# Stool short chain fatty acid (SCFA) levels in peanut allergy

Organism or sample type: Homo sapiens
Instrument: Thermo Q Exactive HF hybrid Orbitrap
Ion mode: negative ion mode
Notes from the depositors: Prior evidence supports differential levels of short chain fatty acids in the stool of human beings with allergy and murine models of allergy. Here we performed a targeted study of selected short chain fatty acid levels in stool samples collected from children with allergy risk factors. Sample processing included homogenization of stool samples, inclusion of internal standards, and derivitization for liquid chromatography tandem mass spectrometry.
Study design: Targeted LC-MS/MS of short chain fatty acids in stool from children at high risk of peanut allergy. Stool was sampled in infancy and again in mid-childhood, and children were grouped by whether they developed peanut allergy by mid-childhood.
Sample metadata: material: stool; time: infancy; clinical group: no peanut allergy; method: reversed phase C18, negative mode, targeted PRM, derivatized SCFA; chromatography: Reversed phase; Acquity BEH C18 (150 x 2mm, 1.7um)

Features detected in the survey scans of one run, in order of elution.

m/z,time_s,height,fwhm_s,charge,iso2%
375.8443,566,5.8e3,7,-,-
322.8873,566,1.9e4,14,-,-
369.9061,567,1.0e4,11,-,-
309.8569,567,9.9e3,11,-,-
318.8754,567,6.5e3,11,-,-
443.0966,567,6.1e3,3,-,-
237.9077,567,5.3e3,5,-,-
490.0975,567,1.4e4,3,-,-
459.1281,567,1.2e4,5,-,-
445.0223,567,1.2e4,3,-,-
269.0858,567,1.1e4,4,-,-
363.8700,567,8.6e3,10,-,-
365.8898,567,8.2e3,7,-,-
463.0785,567,7.9e3,2,-,-
154.9180,567,6.8e3,11,-,-
210.9369,567,6.0e3,10,-,-
191.1074,567,5.7e3,9,-,-
453.9273,567,5.4e3,9,-,-
436.0746,567,2.2e4,3,-,-
396.9903,567,1.7e4,2,1,84
261.0996,567,1.5e4,3,-,-
495.0892,567,1.4e4,3,-,-
301.0969,567,1.3e4,3,-,-
430.0576,567,1.3e4,3,-,-
265.8903,567,1.2e4,11,-,-
329.8389,567,1.1e4,11,-,-
480.1258,567,9.9e3,3,-,-
414.0927,567,9.1e3,2,-,-
365.1410,567,8.3e3,4,-,-
174.9259,567,7.7e3,10,-,-
358.0583,567,7.6e3,2,-,-
234.9343,567,6.3e3,10,-,-
243.0113,567,5.9e3,7,-,-
312.1725,567,5.7e3,6,-,-
209.9212,567,5.6e3,10,-,-
380.9234,567,5.4e3,6,-,-
174.9965,568,2.2e4,10,-,-
182.9212,568,1.5e4,4,-,-
235.9909,568,1.3e4,4,-,-
307.8565,568,1.1e4,11,-,-
